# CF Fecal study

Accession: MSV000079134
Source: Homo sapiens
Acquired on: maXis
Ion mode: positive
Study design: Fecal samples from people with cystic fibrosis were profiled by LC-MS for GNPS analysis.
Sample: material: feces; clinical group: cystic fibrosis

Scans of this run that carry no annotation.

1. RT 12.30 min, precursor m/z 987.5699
987.5704 [100%]
177.0968 [71%]
133.0746 [68%]
557.3761 [63%]
513.3519 [48%]
221.1207 [40%]
558.3771 [28%]
149.0824 [24%]
199.1094 [20%]
514.3521 [18%]
293.1161 [15%]
249.0926 [15%]
175.0805 [12%]
155.0842 [12%]
134.0798 [10%]
188.0865 [9%]
145.0352 [9%]
279.1869 [9%]
212.1099 [9%]
144.0667 [9%]
233.0846 [9%]
309.1655 [8%]
117.0845 [8%]
190.1008 [8%]
210.0997 [7%]
601.4111 [7%]
265.1390 [7%]
413.3358 [7%]
226.9333 [7%]
179.0827 [7%]
559.3781 [6%]
227.1023 [6%]
232.1042 [6%]
345.2206 [6%]
515.3503 [6%]
439.3604 [6%]

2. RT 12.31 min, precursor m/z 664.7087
664.7088 [100%]
149.0800 [51%]
133.0716 [48%]
658.6982 [42%]
177.0923 [38%]
659.0333 [36%]
249.0849 [29%]
293.1055 [28%]
659.3678 [23%]
513.3366 [19%]
146.0489 [19%]
155.0816 [18%]
557.3615 [18%]
124.0670 [15%]
221.1133 [15%]
102.0559 [14%]
146.0772 [13%]
569.9414 [13%]
163.0952 [11%]
659.6985 [11%]
99.0334 [10%]
199.1040 [10%]
166.0721 [9%]
247.0720 [9%]
660.3528 [9%]
660.6840 [8%]
514.3375 [8%]
144.0604 [8%]
279.0894 [8%]
294.1087 [7%]
131.0560 [7%]
570.2769 [7%]
150.0814 [6%]
145.0343 [6%]
661.0192 [6%]
558.3668 [6%]

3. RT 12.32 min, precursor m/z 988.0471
988.0507 [100%]
557.3589 [63%]
513.3354 [44%]
133.0711 [41%]
177.0926 [39%]
558.3610 [27%]
221.1143 [23%]
149.0794 [21%]
199.1017 [19%]
514.3440 [16%]
265.1366 [15%]
249.0856 [14%]
232.1037 [11%]
168.0848 [11%]
293.1050 [11%]
233.0747 [10%]
309.1570 [10%]
243.1253 [9%]
273.0805 [9%]
152.0578 [7%]
144.0602 [7%]
155.0807 [7%]
210.0890 [7%]
166.0738 [7%]
515.3439 [7%]
175.0779 [7%]
146.0759 [7%]
222.1172 [7%]
178.0926 [6%]
188.0831 [6%]
191.0805 [6%]
145.0340 [6%]
131.0555 [6%]
203.0996 [6%]
201.0945 [5%]
397.1924 [5%]

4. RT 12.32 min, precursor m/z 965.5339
965.5311 [100%]
133.0715 [94%]
177.0932 [76%]
557.3564 [68%]
513.3397 [43%]
149.0788 [31%]
558.3607 [27%]
221.1120 [24%]
199.1022 [22%]
249.0849 [17%]
353.1719 [17%]
243.1227 [16%]
293.1069 [15%]
265.1368 [14%]
117.0788 [13%]
514.3438 [13%]
233.0791 [11%]
155.0813 [11%]
178.0981 [11%]
163.0919 [10%]
439.3484 [10%]
279.1840 [10%]
309.1513 [9%]
294.1090 [9%]
601.3731 [9%]
190.0947 [9%]
131.0531 [8%]
146.0763 [8%]
273.0835 [8%]
124.0667 [8%]
175.0765 [7%]
559.3613 [7%]
397.2038 [7%]
161.0981 [7%]
210.0908 [7%]
689.4391 [6%]

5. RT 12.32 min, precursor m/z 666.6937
664.7092 [100%]
664.3734 [82%]
665.0412 [49%]
133.0712 [43%]
149.0794 [34%]
658.6992 [32%]
666.6951 [32%]
293.1061 [30%]
177.0918 [28%]
249.0850 [24%]
659.0309 [23%]
659.3681 [19%]
513.3385 [19%]
557.3595 [17%]
155.0813 [13%]
102.0549 [12%]
146.0482 [11%]
124.0662 [11%]
221.1143 [10%]
279.0930 [10%]
659.6995 [9%]
660.6805 [9%]
570.2764 [9%]
569.9443 [9%]
166.0718 [9%]
146.0766 [8%]
660.3560 [7%]
514.3375 [7%]
145.0330 [7%]
150.0837 [7%]
199.1026 [6%]
558.3588 [6%]
178.0934 [6%]
660.0353 [6%]
661.0061 [6%]
144.0609 [6%]

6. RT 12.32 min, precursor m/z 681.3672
679.3840 [100%]
679.0469 [95%]
133.0711 [69%]
679.7152 [67%]
149.0806 [51%]
681.3690 [34%]
673.3727 [26%]
177.0929 [25%]
673.7054 [23%]
249.0834 [23%]
293.1058 [22%]
513.3392 [20%]
155.0818 [19%]
557.3598 [17%]
102.0559 [13%]
674.0391 [12%]
124.0664 [12%]
221.1114 [11%]
358.9883 [11%]
146.0498 [11%]
150.0817 [9%]
99.0329 [9%]
675.3587 [9%]
144.0586 [8%]
166.0696 [8%]
355.0334 [7%]
145.0344 [7%]
178.0950 [7%]
131.0527 [7%]
674.3763 [7%]
146.0771 [7%]
514.3434 [7%]
163.0922 [7%]
340.9801 [7%]
675.0286 [6%]
335.1830 [6%]

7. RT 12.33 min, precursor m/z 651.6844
650.0349 [100%]
649.7010 [88%]
149.0799 [48%]
133.0712 [47%]
651.6857 [45%]
293.1058 [36%]
644.3561 [36%]
177.0930 [36%]
644.0260 [33%]
513.3361 [31%]
644.6919 [26%]
249.0838 [23%]
146.0474 [22%]
646.0114 [16%]
557.3601 [15%]
555.2691 [15%]
555.6065 [13%]
146.0773 [13%]
645.0291 [13%]
102.0547 [12%]
124.0661 [12%]
645.6746 [12%]
99.0329 [11%]
221.1120 [10%]
558.3579 [10%]
144.0593 [10%]
514.3372 [10%]
163.0951 [9%]
379.1999 [9%]
349.8545 [9%]
155.0816 [9%]
166.0732 [8%]
294.1103 [8%]
279.0921 [8%]
199.1015 [7%]
145.0341 [7%]

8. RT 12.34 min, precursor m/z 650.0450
133.0732 [100%]
650.0450 [96%]
149.0821 [74%]
177.0955 [49%]
644.0363 [35%]
249.0885 [35%]
644.3700 [33%]
513.3431 [32%]
644.7026 [31%]
293.1107 [29%]
146.0507 [22%]
146.0793 [21%]
155.0844 [19%]
99.0351 [19%]
124.0697 [18%]
555.6134 [17%]
557.3683 [15%]
555.2750 [15%]
645.6885 [15%]
102.0579 [13%]
150.0853 [13%]
221.1166 [12%]
279.0951 [10%]
144.0644 [9%]
646.0187 [9%]
555.9411 [9%]
514.3464 [8%]
645.0374 [8%]
145.0350 [8%]
175.0826 [8%]
558.3683 [8%]
294.1157 [8%]
131.0578 [7%]
163.0972 [7%]
556.9298 [7%]
645.3714 [7%]

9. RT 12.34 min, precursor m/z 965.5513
965.5530 [100%]
133.0734 [47%]
177.0962 [38%]
557.3689 [35%]
513.3453 [28%]
558.3702 [17%]
221.1172 [16%]
514.3490 [12%]
149.0823 [12%]
199.1048 [11%]
293.1111 [10%]
155.0831 [8%]
249.0891 [6%]
243.1290 [6%]
559.3749 [6%]
166.0734 [6%]
178.0973 [5%]
175.0810 [5%]
353.1866 [5%]
247.0735 [5%]
279.1872 [5%]
117.0801 [5%]
146.0797 [4%]
265.1404 [4%]
124.0661 [4%]
601.3907 [4%]
309.1636 [4%]
645.4186 [4%]
145.0353 [4%]
273.0867 [4%]
157.0689 [4%]
190.1016 [4%]
168.0914 [3%]
150.0814 [3%]
210.0962 [3%]
397.2028 [3%]

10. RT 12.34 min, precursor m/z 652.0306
650.0461 [100%]
649.7084 [74%]
149.0822 [54%]
133.0739 [48%]
650.3797 [42%]
644.3683 [38%]
644.0350 [34%]
249.0892 [32%]
146.0513 [31%]
513.3459 [31%]
177.0947 [31%]
652.0329 [30%]
293.1109 [30%]
644.7028 [23%]
645.6860 [19%]
555.2747 [17%]
645.0388 [17%]
557.3668 [16%]
146.0792 [14%]
124.0681 [14%]
99.0340 [12%]
646.3592 [12%]
555.6115 [12%]
144.0616 [11%]
145.0360 [10%]
155.0837 [10%]
102.0575 [10%]
221.1147 [10%]
163.0949 [9%]
514.3488 [9%]
349.8591 [9%]
199.1044 [9%]
379.2088 [8%]
247.0702 [8%]
165.0736 [8%]
646.0185 [8%]

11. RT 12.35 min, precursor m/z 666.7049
664.3841 [100%]
664.7196 [79%]
665.0554 [49%]
133.0733 [48%]
149.0817 [37%]
293.1101 [33%]
177.0943 [28%]
658.7106 [28%]
659.0449 [25%]
146.0507 [22%]
513.3483 [20%]
249.0891 [20%]
666.7027 [18%]
660.6947 [16%]
124.0687 [16%]
221.1158 [15%]
659.3758 [12%]
557.3689 [12%]
146.0794 [12%]
155.0841 [11%]
659.7164 [10%]
102.0573 [10%]
131.0582 [9%]
166.0732 [9%]
514.3522 [9%]
145.0355 [8%]
349.8607 [7%]
99.0354 [7%]
570.2897 [7%]
661.0340 [7%]
569.9515 [6%]
660.3614 [6%]
279.0970 [6%]
305.8369 [5%]
643.3483 [5%]
175.0797 [5%]

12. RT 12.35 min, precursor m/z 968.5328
966.0521 [100%]
966.5565 [79%]
965.5500 [72%]
557.3677 [46%]
133.0732 [44%]
177.0956 [30%]
513.3468 [26%]
968.5321 [21%]
221.1176 [15%]
149.0823 [15%]
558.3723 [14%]
514.3506 [11%]
249.0882 [10%]
293.1113 [8%]
265.1379 [7%]
199.1062 [7%]
144.0624 [6%]
155.0829 [6%]
166.0725 [5%]
309.1595 [5%]
168.0883 [5%]
273.0874 [5%]
439.3515 [5%]
279.6888 [5%]
178.0970 [4%]
146.0786 [4%]
353.1843 [4%]

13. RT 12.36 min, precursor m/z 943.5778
943.5801 [100%]
133.0788 [39%]
177.1032 [34%]
557.3912 [34%]
513.3679 [26%]
149.0885 [17%]
221.1272 [16%]
558.3953 [16%]
199.1144 [12%]
293.1230 [11%]
514.3694 [10%]
249.0988 [10%]
155.0895 [9%]
243.1383 [5%]
146.0860 [5%]
265.1514 [5%]
559.3970 [4%]
309.1767 [4%]
117.0842 [4%]
144.0683 [4%]
145.0428 [4%]
168.0969 [4%]
166.0802 [3%]
131.0644 [3%]
353.1997 [3%]
188.0927 [3%]
279.1973 [3%]
233.0892 [3%]
397.2169 [3%]
279.1104 [3%]
150.0908 [3%]
175.0875 [3%]
113.0528 [3%]
515.3686 [3%]
277.1115 [3%]
273.0971 [3%]

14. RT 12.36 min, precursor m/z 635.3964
635.3950 [100%]
149.0877 [67%]
133.0784 [64%]
177.1021 [51%]
629.7202 [49%]
249.0988 [41%]
629.3841 [41%]
146.0566 [37%]
630.0545 [35%]
293.1219 [35%]
540.9590 [32%]
513.3653 [30%]
540.6249 [24%]
514.3699 [20%]
124.0736 [19%]
557.3895 [19%]
631.3701 [18%]
155.0897 [18%]
102.0611 [16%]
630.3846 [16%]
221.1243 [14%]
145.0407 [14%]
631.0426 [13%]
335.1978 [13%]
150.0893 [13%]
349.8722 [12%]
485.2611 [12%]
131.0627 [12%]
294.1244 [12%]
364.8861 [11%]
166.0808 [11%]
99.0398 [11%]
144.0688 [10%]
620.3500 [10%]
279.1082 [10%]
146.0850 [10%]

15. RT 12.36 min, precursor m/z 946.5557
944.0803 [100%]
943.5784 [84%]
944.5801 [62%]
557.3914 [29%]
133.0783 [26%]
177.1024 [25%]
513.3672 [16%]
946.5564 [15%]
221.1267 [13%]
558.3948 [13%]
149.0876 [13%]
293.1223 [9%]
514.3696 [8%]
249.0991 [6%]
199.1136 [6%]
155.0896 [5%]
166.0805 [5%]
279.1989 [4%]

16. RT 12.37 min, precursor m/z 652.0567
650.0712 [100%]
649.7373 [71%]
149.0882 [58%]
133.0791 [49%]
644.3949 [46%]
650.4076 [43%]
644.0608 [35%]
652.0549 [28%]
249.0990 [27%]
644.7289 [27%]
513.3674 [25%]
293.1232 [24%]
177.1019 [23%]
557.3925 [18%]
555.3008 [15%]
221.1236 [15%]
155.0909 [15%]
645.7150 [14%]
144.0691 [14%]
555.6347 [13%]
124.0728 [13%]
645.0686 [13%]
555.9654 [12%]
102.0619 [11%]
146.0568 [11%]
646.0464 [11%]
279.1066 [10%]
514.3674 [9%]
150.0912 [8%]
642.3630 [8%]
99.0390 [8%]
646.3783 [8%]
645.4070 [7%]
247.0792 [7%]
335.1992 [7%]
306.1830 [7%]

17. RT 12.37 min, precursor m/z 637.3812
635.3963 [100%]
635.0621 [61%]
149.0882 [58%]
133.0788 [57%]
629.7226 [45%]
635.7318 [41%]
146.0566 [37%]
177.1019 [35%]
629.3860 [35%]
513.3669 [34%]
293.1241 [33%]
249.0994 [30%]
540.6241 [28%]
637.3810 [24%]
540.9578 [21%]
124.0739 [21%]
630.0565 [18%]
631.0406 [17%]
485.2629 [16%]
631.3746 [15%]
557.3889 [14%]
144.0700 [13%]
514.3702 [13%]
102.0610 [12%]
146.0841 [11%]
155.0902 [11%]
221.1260 [10%]
99.0382 [10%]
150.0913 [9%]
279.1072 [9%]
631.7065 [9%]
247.0829 [9%]
335.1966 [8%]
542.2717 [8%]
393.8958 [8%]
621.3658 [8%]

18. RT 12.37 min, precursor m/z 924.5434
921.5668 [100%]
922.0683 [87%]
922.5703 [63%]
557.3896 [25%]
133.0785 [24%]
924.5461 [17%]
513.3658 [17%]
177.1030 [17%]
149.0881 [13%]
558.3926 [11%]
221.1259 [10%]
249.0985 [8%]
293.1224 [8%]
514.3702 [6%]
273.0990 [4%]
175.0870 [4%]
199.1148 [4%]
155.0917 [4%]

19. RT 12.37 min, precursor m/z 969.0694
966.0926 [100%]
965.5887 [73%]
966.5935 [65%]
557.3917 [44%]
133.0786 [41%]
177.1013 [34%]
967.0936 [32%]
513.3648 [22%]
149.0878 [18%]
558.3938 [16%]
221.1270 [15%]
514.3705 [13%]
969.0732 [13%]
293.1232 [13%]
249.0988 [12%]
199.1155 [10%]
155.0905 [9%]
166.0818 [7%]
168.0997 [7%]
243.1368 [6%]
144.0681 [6%]
190.1095 [6%]
559.3967 [6%]
279.1996 [6%]
99.0382 [6%]
175.0872 [5%]
353.2006 [5%]
233.0874 [5%]
439.3759 [5%]
124.0735 [5%]
277.1108 [5%]
210.1039 [5%]
309.1726 [5%]
134.0819 [5%]
279.7007 [5%]
131.0629 [4%]

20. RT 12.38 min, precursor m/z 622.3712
614.7136 [100%]
620.7221 [93%]
620.3876 [92%]
133.0793 [91%]
146.0575 [82%]
149.0875 [78%]
293.1220 [78%]
622.3755 [77%]
249.0989 [74%]
526.2853 [71%]
513.3665 [65%]
525.9495 [55%]
615.0433 [52%]
221.1244 [48%]
177.1023 [46%]
619.4902 [43%]
144.0695 [38%]
165.0804 [30%]
557.3914 [30%]
102.0604 [30%]
615.3763 [29%]
124.0723 [28%]
616.6997 [28%]
616.3636 [27%]
265.1510 [27%]
155.0903 [26%]
514.3654 [25%]
615.7092 [24%]
526.6202 [24%]
527.6027 [24%]
99.0388 [23%]
294.1247 [23%]
620.4931 [21%]
598.3333 [21%]
146.0873 [20%]
617.0305 [20%]

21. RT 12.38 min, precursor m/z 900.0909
900.0917 [100%]
133.0843 [42%]
557.4141 [39%]
177.1103 [35%]
513.3882 [29%]
221.1352 [22%]
149.0939 [21%]
558.4167 [19%]
199.1222 [15%]
249.1096 [14%]
514.3915 [11%]
293.1346 [11%]
155.0969 [9%]
166.0880 [6%]
265.1612 [6%]
175.0936 [6%]
309.1878 [5%]
144.0729 [5%]
131.0690 [5%]
168.1041 [5%]
279.2118 [5%]
124.0793 [5%]
243.1484 [5%]
117.0887 [5%]
178.1132 [4%]
146.0912 [4%]
273.1093 [4%]
146.0612 [4%]
439.3857 [4%]
279.1190 [4%]
559.4141 [4%]
219.1210 [4%]
247.0923 [4%]
145.0478 [4%]
353.2130 [4%]
233.1007 [3%]

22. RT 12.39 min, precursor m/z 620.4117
149.0946 [100%]
133.0840 [86%]
615.0712 [74%]
293.1342 [71%]
620.4115 [64%]
177.1091 [63%]
146.0626 [60%]
249.1087 [59%]
525.9696 [51%]
614.7361 [50%]
513.3881 [48%]
615.4062 [46%]
526.3041 [41%]
616.3865 [37%]
144.0762 [27%]
527.6241 [26%]
557.4128 [26%]
221.1324 [25%]
155.0951 [23%]
349.8869 [23%]
102.0649 [22%]
514.3940 [21%]
617.0565 [20%]
146.0923 [18%]
526.6370 [17%]
598.3651 [17%]
616.7206 [17%]
350.2208 [17%]
145.0467 [17%]
166.0881 [16%]
615.7375 [16%]
320.8706 [16%]
165.0893 [15%]
124.0785 [15%]
558.4193 [15%]
526.9780 [15%]

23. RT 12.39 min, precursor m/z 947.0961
944.1185 [100%]
943.6167 [66%]
944.6191 [58%]
177.1096 [27%]
945.1188 [26%]
133.0841 [24%]
557.4134 [22%]
513.3872 [16%]
947.0930 [13%]
149.0934 [11%]
221.1351 [10%]
514.3912 [8%]
558.4153 [8%]
293.1341 [7%]
155.0977 [6%]
199.1225 [6%]
249.1088 [6%]
131.0671 [5%]
166.0865 [5%]

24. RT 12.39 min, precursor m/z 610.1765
610.1737 [100%]
355.0648 [97%]
285.0076 [35%]
356.0643 [31%]
281.0461 [29%]
266.9954 [27%]
221.0813 [26%]
299.0566 [23%]
200.9487 [21%]
293.1342 [21%]
147.0637 [19%]
149.0934 [18%]
177.1097 [17%]
404.9065 [17%]
133.0842 [17%]
239.0906 [17%]
149.0457 [16%]
513.3875 [15%]
357.0620 [15%]
373.0732 [13%]
249.1107 [13%]
286.0022 [12%]
336.9220 [11%]
144.0765 [10%]
167.0536 [10%]
344.9652 [10%]
276.1539 [10%]
577.1123 [10%]
207.0323 [9%]
282.0487 [9%]
300.0586 [9%]
359.0260 [9%]
303.0081 [9%]
420.9854 [9%]
578.8287 [9%]
148.0656 [8%]

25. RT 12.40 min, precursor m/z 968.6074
966.1301 [100%]
965.6304 [93%]
966.6339 [80%]
557.4124 [40%]
133.0837 [38%]
177.1102 [37%]
968.6075 [27%]
513.3849 [23%]
221.1336 [22%]
149.0936 [19%]
514.3906 [14%]
558.4174 [13%]
293.1338 [12%]
199.1266 [11%]
249.1106 [11%]
144.0722 [9%]
233.1002 [8%]
113.0581 [8%]
155.0954 [7%]
273.1079 [7%]
124.0795 [7%]
131.0695 [6%]
188.0993 [6%]
166.0876 [6%]
439.3839 [6%]
178.1111 [6%]
232.1252 [6%]
175.0948 [5%]
219.1195 [5%]
146.0903 [5%]
559.4169 [5%]
265.1596 [5%]
157.0829 [5%]
279.1221 [5%]
189.0746 [5%]
247.0898 [5%]

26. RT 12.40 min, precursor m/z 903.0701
900.0928 [100%]
899.5917 [68%]
900.5942 [51%]
901.0942 [31%]
133.0841 [20%]
177.1096 [18%]
557.4134 [15%]
903.0708 [14%]
149.0937 [11%]
513.3876 [11%]
221.1361 [8%]
558.4181 [8%]
514.3887 [8%]
249.1085 [6%]
293.1345 [6%]
199.1217 [5%]

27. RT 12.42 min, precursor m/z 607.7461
149.0996 [100%]
146.0677 [90%]
355.0792 [75%]
293.1481 [68%]
177.1161 [67%]
133.0893 [61%]
513.4114 [51%]
249.1188 [48%]
605.7580 [48%]
511.3169 [42%]
144.0802 [39%]
200.9575 [39%]
607.7515 [39%]
600.0865 [37%]
512.9647 [30%]
124.0836 [26%]
267.0071 [25%]
606.0961 [25%]
356.0751 [25%]
99.0477 [24%]
279.1324 [23%]
239.0999 [22%]
557.4324 [22%]
335.2225 [21%]
102.0698 [21%]
600.4151 [21%]
600.7552 [21%]
513.3036 [20%]
601.7345 [20%]
514.4066 [20%]
511.9802 [17%]
221.0888 [17%]
455.9470 [17%]
145.0528 [16%]
221.1409 [16%]
285.0221 [15%]

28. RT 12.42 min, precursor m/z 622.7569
620.7719 [100%]
149.1004 [85%]
249.1177 [81%]
133.0893 [79%]
620.4380 [71%]
293.1468 [69%]
177.1172 [60%]
615.0934 [56%]
146.0685 [55%]
525.9908 [51%]
513.4080 [49%]
619.5408 [48%]
614.7558 [47%]
621.1011 [33%]
526.3248 [31%]
514.4119 [30%]
620.5484 [30%]
527.6436 [30%]
622.7573 [27%]
615.4264 [26%]
99.0463 [26%]
616.4171 [26%]
124.0832 [24%]
102.0688 [24%]
615.7645 [24%]
557.4334 [23%]
526.6593 [23%]
221.1431 [23%]
616.7424 [21%]
335.2260 [20%]
113.0634 [19%]
279.1320 [18%]
617.0830 [17%]
379.2503 [17%]
600.8688 [17%]
598.3853 [17%]

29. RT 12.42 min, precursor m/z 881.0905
878.1161 [100%]
877.6138 [64%]
878.6168 [56%]
879.1154 [27%]
133.0893 [21%]
177.1170 [19%]
557.4353 [17%]
513.4075 [17%]
149.1001 [16%]
881.0944 [14%]
558.4390 [10%]
221.1446 [8%]
293.1461 [8%]
514.4102 [8%]
249.1183 [6%]
155.1024 [5%]
199.1302 [5%]
166.0937 [4%]

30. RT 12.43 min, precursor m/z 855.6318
855.6334 [100%]
133.0947 [21%]
557.4578 [16%]
177.1234 [14%]
513.4292 [13%]
149.1060 [10%]
558.4603 [8%]
293.1582 [7%]
249.1290 [6%]
221.1532 [6%]
155.1089 [5%]
199.1384 [5%]
514.4285 [4%]
175.1076 [3%]
124.0901 [3%]
847.6138 [3%]
353.2427 [3%]
265.1810 [2%]
279.2312 [2%]
166.1002 [2%]
99.0504 [2%]
847.1132 [2%]
273.1318 [2%]
145.0601 [2%]
163.1217 [2%]
233.1188 [2%]
250.1318 [2%]
219.1361 [2%]
144.0863 [2%]
279.1407 [2%]
247.1123 [2%]
294.1619 [2%]
309.2116 [2%]
113.0681 [2%]
150.1105 [1%]
559.4666 [1%]

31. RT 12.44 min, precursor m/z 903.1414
900.1655 [100%]
899.6628 [71%]
900.6674 [52%]
901.1668 [29%]
133.0954 [26%]
177.1241 [22%]
557.4577 [21%]
513.4293 [17%]
903.1426 [16%]
149.1060 [15%]
558.4606 [12%]
221.1530 [11%]
293.1577 [8%]
249.1285 [8%]
514.4318 [6%]
155.1094 [5%]
199.1374 [5%]
166.1007 [4%]

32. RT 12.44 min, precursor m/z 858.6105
855.6334 [100%]
856.1357 [83%]
856.6364 [56%]
858.6111 [25%]
177.1234 [23%]
133.0948 [20%]
557.4580 [20%]
149.1067 [16%]
513.4280 [11%]
221.1532 [9%]
249.1299 [9%]
293.1578 [8%]
558.4616 [8%]
514.4335 [5%]
155.1087 [5%]
144.0862 [4%]

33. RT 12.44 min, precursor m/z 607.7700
149.1050 [100%]
146.0738 [95%]
293.1583 [86%]
355.0938 [74%]
249.1283 [73%]
177.1243 [70%]
511.6734 [61%]
607.7664 [56%]
513.4299 [54%]
133.0949 [54%]
600.1042 [54%]
602.1016 [52%]
200.9653 [51%]
557.4564 [50%]
299.0806 [43%]
336.9471 [42%]
285.0299 [41%]
511.3415 [39%]
600.4435 [39%]
606.1284 [37%]
113.0695 [34%]
281.0670 [32%]
221.0995 [30%]
239.1111 [29%]
601.7587 [29%]
512.0026 [28%]
512.9883 [28%]
155.1087 [27%]
166.1023 [27%]
335.2421 [27%]
605.7857 [25%]
513.3203 [25%]
349.9189 [24%]
558.4589 [24%]
600.7756 [24%]
279.1402 [22%]

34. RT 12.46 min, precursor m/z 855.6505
855.6512 [100%]
133.0982 [36%]
557.4699 [32%]
177.1279 [28%]
513.4399 [23%]
149.1095 [23%]
293.1645 [13%]
558.4717 [12%]
221.1577 [11%]
249.1349 [11%]
514.4421 [8%]
155.1122 [7%]
199.1427 [7%]
175.1127 [5%]
124.0911 [4%]
99.0531 [4%]
144.0888 [4%]
265.1874 [4%]
131.0818 [4%]
219.1419 [3%]
145.0623 [3%]
146.1058 [3%]
247.1176 [3%]
166.1046 [3%]
413.4134 [3%]
279.2374 [3%]
847.1354 [3%]
309.2177 [3%]
847.6365 [3%]
150.1122 [3%]
439.4311 [3%]
233.1224 [3%]
163.1259 [3%]
559.4741 [3%]
273.1353 [2%]
277.1515 [2%]

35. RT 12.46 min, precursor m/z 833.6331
833.6353 [100%]
133.0972 [18%]
177.1273 [18%]
557.4684 [16%]
149.1086 [13%]
513.4390 [10%]
249.1340 [9%]
293.1636 [8%]
558.4711 [6%]
221.1562 [5%]
155.1113 [4%]
514.4404 [4%]
199.1425 [4%]
175.1115 [3%]
265.1880 [3%]
166.1042 [3%]
144.0885 [3%]
825.6230 [3%]
825.1210 [2%]
247.1181 [2%]
145.0624 [2%]
219.1426 [2%]
178.1313 [2%]
413.4121 [2%]
279.2367 [2%]
279.1462 [2%]
163.1268 [2%]
559.4680 [2%]
168.1207 [2%]
124.0902 [2%]
150.1119 [2%]
113.0685 [2%]
146.1061 [2%]
233.1214 [2%]
134.1006 [2%]
188.1194 [2%]

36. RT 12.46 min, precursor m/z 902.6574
899.6795 [100%]
900.1821 [92%]
900.6824 [66%]
177.1281 [30%]
902.6575 [28%]
557.4679 [26%]
133.0974 [23%]
513.4380 [17%]
149.1087 [15%]
221.1585 [12%]
558.4714 [11%]
293.1635 [10%]
514.4420 [10%]
249.1334 [8%]
155.1132 [6%]
144.0884 [5%]
199.1428 [5%]
166.1045 [5%]

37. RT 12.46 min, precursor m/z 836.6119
833.6348 [100%]
834.1365 [96%]
834.6373 [59%]
836.6132 [24%]
133.0972 [22%]
177.1276 [18%]
557.4694 [16%]
149.1092 [15%]
293.1640 [10%]
513.4388 [10%]
249.1338 [10%]
558.4724 [6%]
514.4416 [6%]
221.1567 [5%]
155.1116 [5%]
199.1410 [4%]

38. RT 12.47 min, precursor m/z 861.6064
858.6304 [100%]
858.1280 [70%]
859.1289 [51%]
859.6340 [25%]
861.6073 [22%]
144.0889 [17%]
857.1520 [16%]
149.1088 [13%]
557.4692 [12%]
857.6581 [12%]
188.1194 [11%]
133.0978 [10%]
166.1039 [9%]
513.4370 [9%]
249.1337 [7%]
293.1619 [6%]
558.4713 [6%]
177.1282 [5%]
514.4396 [5%]
210.1320 [5%]
856.6550 [4%]
221.1562 [4%]

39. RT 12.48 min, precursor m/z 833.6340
833.6348 [100%]
133.0981 [36%]
557.4692 [35%]
177.1279 [33%]
149.1089 [24%]
513.4389 [20%]
293.1641 [15%]
249.1338 [14%]
221.1572 [11%]
558.4722 [11%]
514.4420 [8%]
155.1122 [8%]
199.1417 [7%]
825.6186 [4%]
175.1124 [4%]
825.1205 [4%]
144.0892 [4%]
166.1037 [4%]
131.0815 [4%]
247.1172 [4%]
145.0613 [4%]
265.1877 [4%]
279.1484 [4%]
99.0522 [4%]
124.0907 [3%]
294.1667 [3%]
219.1410 [3%]
113.0689 [3%]
146.1055 [3%]
150.1120 [3%]
163.1257 [3%]
309.2162 [3%]
233.1221 [3%]
413.4134 [2%]
353.2496 [2%]
559.4750 [2%]

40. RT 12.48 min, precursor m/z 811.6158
811.6183 [100%]
133.0972 [23%]
177.1271 [15%]
557.4658 [12%]
149.1085 [12%]
513.4362 [9%]
293.1637 [8%]
221.1571 [6%]
249.1327 [6%]
155.1108 [5%]
558.4729 [4%]
803.1052 [3%]
199.1416 [3%]
514.4383 [3%]
803.6056 [3%]
144.0885 [3%]
163.1248 [2%]
175.1117 [2%]
804.0995 [2%]
294.1685 [2%]
309.2180 [2%]
99.0516 [2%]
265.1890 [2%]
279.1479 [2%]
166.1034 [2%]
247.1171 [2%]
124.0910 [2%]
113.0685 [2%]
145.0602 [2%]
146.1043 [2%]
413.4099 [2%]
279.2388 [1%]
273.1344 [1%]
131.0807 [1%]
243.1733 [1%]
117.1002 [1%]
